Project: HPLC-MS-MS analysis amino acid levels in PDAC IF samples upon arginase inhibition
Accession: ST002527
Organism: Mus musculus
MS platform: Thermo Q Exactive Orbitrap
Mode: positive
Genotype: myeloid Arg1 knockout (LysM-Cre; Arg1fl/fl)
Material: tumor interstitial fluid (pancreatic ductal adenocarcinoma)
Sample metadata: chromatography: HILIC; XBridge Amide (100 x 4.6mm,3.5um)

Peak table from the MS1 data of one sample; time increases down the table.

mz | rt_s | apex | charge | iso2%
260.2218 | 366 | 3.3e4 | - | -
178.9715 | 366 | 2.9e4 | - | -
289.2231 | 368 | 5.2e5 | 1 | -
259.1763 | 368 | 4.9e5 | 1 | -
274.1833 | 368 | 2.2e5 | 1 | -
386.2894 | 368 | 1.9e5 | 1 | -
303.1200 | 368 | 1.6e5 | - | -
266.1960 | 368 | 1.4e5 | - | -
288.2279 | 368 | 1.3e5 | - | -
338.2319 | 368 | 1.1e5 | - | -
480.2775 | 368 | 6.4e4 | - | -
339.0102 | 368 | 6.4e4 | - | -
429.2955 | 368 | 5.9e4 | - | -
152.0705 | 368 | 5.4e4 | - | -
288.1780 | 368 | 4.7e4 | - | -
253.1521 | 368 | 4.4e4 | - | -
269.1261 | 368 | 3.7e4 | - | -
272.2583 | 368 | 3.5e4 | - | -
86.0236 | 368 | 3.2e4 | - | -
127.0501 | 369 | 7.5e4 | - | -
314.2321 | 371 | 6.9e5 | 1 | -
117.1134 | 371 | 3.3e5 | - | -
153.0900 | 371 | 3.1e5 | - | -
168.1130 | 371 | 2.1e5 | - | -
384.2738 | 371 | 1.7e5 | - | -
416.3224 | 371 | 1.5e5 | - | -
358.2694 | 371 | 1.5e5 | - | -
190.1799 | 371 | 1.5e5 | - | -
478.3994 | 371 | 9.6e4 | - | -
155.0870 | 371 | 9.3e4 | - | -
174.1851 | 371 | 7.4e4 | - | -
286.2483 | 371 | 7.3e4 | - | -
154.0861 | 371 | 7.3e4 | - | -
208.1442 | 371 | 5.0e4 | - | -
281.0532 | 371 | 4.0e4 | - | -
387.0638 | 371 | 4.0e4 | - | -
154.0973 | 371 | 3.6e4 | - | -
400.9328 | 371 | 3.2e4 | - | -
172.9723 | 372 | 4.9e5 | - | -
197.0395 | 372 | 4.7e5 | - | -
188.9461 | 372 | 4.4e5 | - | -
246.2061 | 372 | 3.8e5 | 1 | 12
312.2163 | 372 | 1.7e5 | - | -
156.9983 | 372 | 1.4e5 | - | -
232.9932 | 372 | 1.2e5 | - | -
217.0194 | 372 | 1.1e5 | - | -
275.0676 | 372 | 1.0e5 | - | -
190.9443 | 372 | 5.9e4 | - | -
292.0940 | 372 | 3.5e4 | - | -
274.1645 | 372 | 3.2e4 | - | -
174.9703 | 372 | 3.2e4 | - | -
158.8430 | 373 | 4.6e5 | - | -
156.8451 | 373 | 4.1e5 | - | -
142.8691 | 373 | 2.0e5 | - | -
140.8711 | 373 | 1.7e5 | - | -
360.2737 | 373 | 1.2e5 | - | -
113.0344 | 373 | 7.3e4 | - | -
160.8411 | 373 | 5.9e4 | - | -
463.2297 | 373 | 5.9e4 | - | -
161.0919 | 373 | 5.6e4 | - | -
181.0215 | 373 | 4.2e4 | - | -
126.8951 | 373 | 3.7e4 | - | -
124.8972 | 373 | 3.5e4 | - | -
358.2581 | 375 | 2.7e5 | - | -
300.2772 | 375 | 2.3e5 | 2 | -
479.2480 | 375 | 1.6e5 | 2 | -
154.0497 | 375 | 1.3e5 | - | -
487.2349 | 375 | 1.3e5 | 2 | -
155.1540 | 375 | 1.3e5 | - | -
482.2849 | 375 | 1.1e5 | 2 | -
476.2135 | 375 | 8.6e4 | - | -
460.2724 | 375 | 8.4e4 | - | -
486.8153 | 375 | 7.3e4 | - | -
177.0657 | 375 | 6.3e4 | - | -
318.2268 | 375 | 6.0e4 | - | -
402.2144 | 375 | 5.8e4 | - | -
300.2272 | 375 | 5.0e4 | - | -
241.9597 | 375 | 4.8e4 | - | -
241.0927 | 375 | 4.7e4 | - | -
187.1076 | 375 | 3.0e4 | - | -
209.1143 | 375 | 3.0e4 | - | -
183.8957 | 375 | 2.9e4 | - | -
490.2707 | 376 | 5.1e5 | 2 | -
457.7937 | 376 | 5.0e5 | 2 | -
287.1251 | 376 | 3.4e5 | - | -
369.1070 | 376 | 2.3e5 | - | -
468.2569 | 376 | 2.3e5 | 2 | -
262.2011 | 376 | 2.0e5 | - | -
336.2161 | 376 | 1.6e5 | - | -
300.2163 | 376 | 1.1e5 | - | -
353.1332 | 376 | 1.1e5 | - | -
214.1587 | 376 | 9.7e4 | - | -
325.0804 | 376 | 8.0e4 | - | -
299.1384 | 376 | 7.9e4 | - | -
147.0761 | 376 | 7.7e4 | - | -
83.0630 | 376 | 6.5e4 | - | -
329.1488 | 376 | 6.1e4 | - | -
447.2570 | 376 | 3.5e4 | - | -
168.0653 | 378 | 4.7e5 | 1 | -
389.2042 | 378 | 3.1e5 | - | -
472.7981 | 378 | 1.5e5 | 2 | -
160.0966 | 378 | 1.2e5 | - | -
150.0548 | 378 | 1.1e5 | - | -
494.8107 | 378 | 1.1e5 | 2 | -
415.2111 | 378 | 1.0e5 | - | -
450.7862 | 378 | 9.5e4 | 2 | -
101.0941 | 378 | 8.4e4 | - | -
432.2368 | 378 | 8.1e4 | - | -
483.2618 | 378 | 6.9e4 | - | -
229.1989 | 378 | 5.6e4 | - | -
240.0275 | 378 | 5.0e4 | - | -
243.9577 | 378 | 4.6e4 | - | -
411.1182 | 378 | 4.6e4 | - | -
356.2425 | 378 | 4.5e4 | - | -
140.0106 | 378 | 4.5e4 | - | -
116.7936 | 379 | 2.5e5 | - | -
243.0981 | 379 | 1.8e5 | - | -
393.2244 | 379 | 1.6e5 | - | -
197.0006 | 379 | 1.2e5 | - | -
420.1917 | 379 | 1.2e5 | - | -
124.9997 | 379 | 1.1e5 | - | -
323.0654 | 379 | 8.0e4 | - | -
350.1629 | 379 | 6.0e4 | - | -
308.1851 | 379 | 5.6e4 | - | -
121.0503 | 379 | 5.6e4 | - | -
117.0444 | 379 | 5.0e4 | - | -
216.1591 | 379 | 4.4e4 | - | -
467.5329 | 379 | 4.2e4 | - | -
289.0330 | 379 | 3.9e4 | - | -
98.9841 | 379 | 3.6e4 | - | -
204.9668 | 379 | 3.5e4 | - | -
337.1419 | 379 | 3.4e4 | - | -
433.3292 | 379 | 3.4e4 | - | -
388.2686 | 381 | 7.5e5 | 1 | -
409.1978 | 381 | 7.1e5 | 1 | -
286.2010 | 381 | 5.7e5 | 1 | -
445.2665 | 381 | 5.4e5 | - | -
425.1699 | 381 | 4.7e5 | - | -
335.2212 | 381 | 2.8e5 | 1 | -
332.2426 | 381 | 2.6e5 | - | -
429.2945 | 381 | 1.8e5 | - | -
239.1752 | 381 | 1.7e5 | - | -
317.2102 | 381 | 9.7e4 | - | -
251.0773 | 381 | 8.5e4 | - | -
477.2329 | 381 | 8.5e4 | - | -
101.0928 | 381 | 7.1e4 | - | -
89.0572 | 381 | 6.4e4 | - | -
419.1820 | 381 | 6.2e4 | - | -
458.7827 | 381 | 5.7e4 | 2 | -
245.0995 | 381 | 5.7e4 | - | -
491.1472 | 381 | 4.9e4 | - | -
422.1946 | 381 | 4.8e4 | - | -
124.0240 | 381 | 4.7e4 | - | -
280.0964 | 381 | 4.6e4 | - | -
274.2122 | 381 | 3.9e4 | - | -
216.1956 | 381 | 3.3e4 | - | -
170.0810 | 381 | 3.1e4 | - | -
324.1575 | 381 | 3.1e4 | - | -
473.2633 | 382 | 1.5e5 | - | -
306.2384 | 382 | 1.5e5 | - | -
423.1532 | 382 | 1.1e5 | - | -
226.0475 | 382 | 6.0e4 | - | -
167.0737 | 382 | 3.7e4 | - | -
170.1174 | 382 | 3.2e4 | - | -
315.1335 | 383 | 3.0e5 | 1 | -
206.0772 | 383 | 2.3e5 | - | -
453.1666 | 383 | 1.6e5 | - | -
476.2280 | 383 | 1.4e5 | - | -
456.1319 | 383 | 1.3e5 | - | -
339.2749 | 383 | 1.1e5 | - | -
410.3372 | 383 | 1.0e5 | - | -
372.2848 | 383 | 9.6e4 | - | -
248.1853 | 383 | 6.4e4 | - | -
430.3382 | 383 | 6.0e4 | - | -
198.0104 | 383 | 5.9e4 | - | -
156.9838 | 383 | 3.3e4 | - | -
241.9721 | 383 | 3.0e4 | - | -
278.9553 | 385 | 5.4e5 | - | -
199.0011 | 385 | 5.4e5 | - | -
150.0582 | 385 | 4.7e5 | - | -
188.0140 | 385 | 2.9e5 | 1 | -
163.1327 | 385 | 2.9e5 | - | -
208.1112 | 385 | 2.9e5 | - | -
146.0187 | 385 | 2.4e5 | - | -
183.0612 | 385 | 2.4e5 | - | -
240.0653 | 385 | 2.3e5 | - | -
185.0211 | 385 | 2.1e5 | - | -
265.1787 | 385 | 2.0e5 | - | -
200.9965 | 385 | 2.0e5 | - | -
158.0123 | 385 | 2.0e5 | - | -
172.0401 | 385 | 1.9e5 | - | -
218.0334 | 385 | 1.8e5 | - | -
262.9819 | 385 | 1.7e5 | - | -
242.0526 | 385 | 1.6e5 | - | -
297.9908 | 385 | 1.6e5 | - | -
339.0171 | 385 | 1.5e5 | - | -
186.9952 | 385 | 1.4e5 | - | -
225.0717 | 385 | 1.2e5 | - | -
418.1754 | 385 | 1.1e5 | - | -
316.2337 | 385 | 1.0e5 | - | -
360.9579 | 385 | 1.0e5 | - | -
98.9748 | 385 | 9.7e4 | - | -
166.0513 | 385 | 9.6e4 | - | -
429.3176 | 385 | 9.3e4 | - | -
220.9412 | 385 | 8.2e4 | - | -
182.0256 | 385 | 7.7e4 | - | -
333.1438 | 385 | 7.4e4 | - | -
354.9407 | 385 | 7.4e4 | - | -
206.0273 | 385 | 6.5e4 | - | -
259.0600 | 385 | 6.3e4 | - | -
224.0875 | 385 | 6.1e4 | - | -
393.2465 | 385 | 5.8e4 | - | -
197.9604 | 385 | 5.7e4 | - | -
280.9535 | 385 | 5.2e4 | - | -
238.9874 | 385 | 5.2e4 | - | -
214.9627 | 385 | 5.1e4 | - | -
215.9313 | 385 | 5.1e4 | - | -
254.9107 | 385 | 4.8e4 | - | -
338.9664 | 385 | 4.7e4 | - | -
323.0393 | 385 | 4.5e4 | - | -
409.2198 | 385 | 4.4e4 | - | -
256.9732 | 385 | 4.4e4 | - | -
274.2012 | 385 | 4.1e4 | - | -
245.0424 | 385 | 3.9e4 | - | -
254.9609 | 385 | 3.9e4 | - | -
379.9928 | 385 | 3.7e4 | - | -
186.1486 | 385 | 3.5e4 | - | -
240.0154 | 385 | 3.3e4 | - | -
149.0708 | 385 | 2.9e4 | - | -
203.1501 | 386 | 8.3e5 | 1 | -
218.9431 | 386 | 5.8e5 | - | -
128.0705 | 386 | 4.8e5 | 1 | -
138.9382 | 386 | 4.6e5 | - | -
196.9522 | 386 | 4.3e5 | - | -
294.9289 | 386 | 4.2e5 | - | -
145.0971 | 386 | 4.2e5 | 1 | -
202.9691 | 386 | 4.0e5 | - | -
234.9169 | 386 | 2.6e5 | - | -
129.1022 | 386 | 2.5e5 | - | -
376.9315 | 386 | 1.2e5 | - | -
380.2555 | 386 | 1.1e5 | - | -
300.9460 | 386 | 9.5e4 | - | -
296.9271 | 386 | 8.3e4 | - | -
180.1591 | 386 | 8.1e4 | - | -
316.9198 | 386 | 7.7e4 | - | -
236.9151 | 386 | 5.8e4 | - | -
111.0441 | 386 | 5.6e4 | - | -
284.9721 | 386 | 5.6e4 | - | -
270.8845 | 386 | 4.1e4 | - | -
230.9164 | 386 | 3.7e4 | - | -
255.9894 | 386 | 3.4e4 | - | -
410.4096 | 386 | 3.3e4 | - | -
330.2268 | 386 | 3.2e4 | - | -
172.1464 | 388 | 3.9e5 | - | -
478.1965 | 388 | 2.1e5 | 1 | -
426.3209 | 388 | 1.5e5 | - | -
140.1079 | 388 | 1.1e5 | - | -
185.0512 | 388 | 9.6e4 | - | -
136.1120 | 388 | 7.5e4 | - | -
153.1384 | 388 | 7.1e4 | - | -
384.3940 | 388 | 5.8e4 | - | -
181.0378 | 388 | 5.1e4 | - | -
296.1367 | 388 | 4.3e4 | - | -
140.1433 | 388 | 4.3e4 | - | -
439.0649 | 388 | 3.9e4 | - | -
198.9502 | 388 | 3.6e4 | - | -
280.1631 | 388 | 3.5e4 | - | -
167.0791 | 389 | 7.4e5 | 1 | -
379.1274 | 389 | 5.4e5 | 1 | -
154.1226 | 389 | 5.3e5 | 1 | -
396.1541 | 389 | 1.8e5 | - | -
417.0835 | 389 | 1.4e5 | - | -
401.1092 | 389 | 8.2e4 | - | -
362.2529 | 389 | 6.4e4 | - | -
314.2431 | 389 | 4.7e4 | - | -
186.1120 | 389 | 4.5e4 | - | -
194.9822 | 389 | 4.1e4 | - | -
200.0044 | 389 | 3.3e4 | - | -
181.0158 | 389 | 3.3e4 | - | -
127.0324 | 389 | 2.9e4 | - | -
142.1589 | 391 | 5.8e4 | - | -
394.3419 | 391 | 4.0e4 | - | -
301.1045 | 391 | 3.7e4 | - | -
219.0131 | 391 | 3.5e4 | - | -
235.1188 | 391 | 3.4e4 | - | -
184.0565 | 392 | 4.8e5 | - | -
267.2065 | 392 | 1.6e5 | - | -
217.0161 | 392 | 1.1e5 | - | -
204.0270 | 392 | 9.4e4 | - | -
140.0818 | 392 | 7.8e4 | - | -
233.0782 | 392 | 7.0e4 | - | -
179.0081 | 392 | 7.0e4 | - | -
80.9931 | 392 | 6.8e4 | - | -
186.0540 | 392 | 6.3e4 | - | -
170.0923 | 392 | 6.0e4 | - | -
266.1513 | 392 | 5.4e4 | - | -
331.9881 | 392 | 5.1e4 | - | -
288.1776 | 392 | 5.0e4 | - | -
179.1036 | 392 | 4.9e4 | - | -
89.0690 | 392 | 4.3e4 | - | -
208.8956 | 392 | 3.6e4 | - | -
497.4789 | 392 | 3.6e4 | - | -
234.0500 | 392 | 3.4e4 | - | -
465.2602 | 392 | 3.1e4 | - | -
374.2529 | 392 | 3.0e4 | - | -
170.1287 | 393 | 4.1e5 | - | -
236.0219 | 393 | 2.2e5 | - | -
109.5316 | 393 | 2.2e5 | - | -
112.1120 | 393 | 1.9e5 | - | -
139.0177 | 393 | 1.6e5 | - | -
223.2730 | 393 | 1.5e5 | - | -
298.1410 | 393 | 1.4e5 | - | -
181.0390 | 393 | 1.3e5 | - | -
188.1755 | 393 | 1.3e5 | - | -
255.9771 | 393 | 1.2e5 | - | -
100.5262 | 393 | 1.2e5 | - | -
194.9955 | 393 | 1.1e5 | - | -
314.2798 | 393 | 1.1e5 | - | -
240.0031 | 393 | 1.1e5 | - | -
277.1045 | 393 | 9.6e4 | - | -
244.0889 | 393 | 8.2e4 | - | -
110.0292 | 393 | 8.2e4 | - | -
255.0278 | 393 | 7.5e4 | - | -
282.1672 | 393 | 7.1e4 | - | -
319.1633 | 393 | 6.4e4 | - | -
259.0712 | 393 | 4.3e4 | - | -
249.9221 | 393 | 4.1e4 | - | -
75.0917 | 393 | 3.2e4 | - | -
453.3794 | 393 | 3.2e4 | - | -
251.9192 | 393 | 3.1e4 | - | -
245.0534 | 393 | 2.9e4 | - | -
121.0396 | 395 | 8.6e5 | - | -
164.9351 | 395 | 6.9e5 | - | -
148.9611 | 395 | 6.8e5 | - | -
111.5367 | 395 | 6.3e5 | - | -
203.0624 | 395 | 5.6e5 | 1 | 13
159.0074 | 395 | 4.8e5 | - | -
260.0664 | 395 | 4.4e5 | 1 | -
130.5426 | 395 | 4.2e5 | - | -
260.0552 | 395 | 2.9e5 | - | -
132.9872 | 395 | 2.8e5 | - | -
121.0719 | 395 | 1.8e5 | - | -
83.0216 | 395 | 1.5e5 | - | -
119.0346 | 395 | 1.4e5 | - | -
147.1623 | 395 | 1.1e5 | - | -
190.1436 | 395 | 1.1e5 | - | -
166.9332 | 395 | 9.7e4 | - | -
239.0501 | 395 | 9.4e4 | - | -
225.0830 | 395 | 9.0e4 | - | -
100.0287 | 395 | 8.4e4 | - | -
132.0500 | 395 | 8.3e4 | - | -
321.0591 | 395 | 8.1e4 | - | -
232.9401 | 395 | 7.5e4 | - | -
238.0191 | 395 | 7.4e4 | - | -
265.9736 | 395 | 6.9e4 | - | -
121.5413 | 395 | 6.7e4 | - | -
192.2308 | 395 | 6.2e4 | - | -
279.0721 | 395 | 6.1e4 | - | -
140.0454 | 395 | 5.9e4 | - | -
73.0760 | 395 | 5.9e4 | - | -
231.0674 | 395 | 5.8e4 | - | -
62.0368 | 395 | 5.7e4 | - | -
175.9895 | 395 | 5.5e4 | - | -
91.0233 | 395 | 5.5e4 | - | -
141.5529 | 395 | 5.2e4 | - | -
150.9592 | 395 | 5.1e4 | - | -
166.0974 | 395 | 5.0e4 | - | -
437.1778 | 395 | 5.0e4 | - | -
201.0312 | 395 | 4.9e4 | - | -
284.9793 | 395 | 4.7e4 | - | -
177.0183 | 395 | 4.6e4 | - | -
284.2328 | 395 | 4.4e4 | - | -
112.0384 | 395 | 4.3e4 | - | -
78.0662 | 395 | 4.2e4 | - | -
140.0129 | 395 | 4.1e4 | - | -
169.0582 | 395 | 3.7e4 | - | -
262.7578 | 395 | 3.6e4 | - | -
97.9912 | 395 | 3.6e4 | - | -
254.2224 | 395 | 3.1e4 | - | -
222.0419 | 395 | 3.1e4 | - | -
248.1633 | 395 | 2.9e4 | - | -
219.0288 | 396 | 2.8e5 | - | -
218.0446 | 396 | 1.7e5 | - | -
98.9955 | 396 | 8.2e4 | - | -
242.1860 | 396 | 7.2e4 | - | -
146.1589 | 396 | 6.3e4 | - | -
195.1491 | 396 | 5.8e4 | - | -
183.1491 | 396 | 5.1e4 | - | -
223.0327 | 396 | 4.3e4 | - | -
263.0950 | 396 | 4.2e4 | - | -
188.8254 | 396 | 4.1e4 | - | -
283.1035 | 396 | 4.0e4 | - | -
196.9923 | 396 | 3.5e4 | - | -
218.1749 | 398 | 3.3e5 | 1 | -
256.9845 | 398 | 2.1e5 | - | -
320.1810 | 398 | 1.7e5 | - | -
184.1807 | 398 | 1.3e5 | - | -
452.3589 | 398 | 9.7e4 | - | -
214.1547 | 398 | 9.1e4 | - | -
186.8283 | 398 | 6.5e4 | - | -
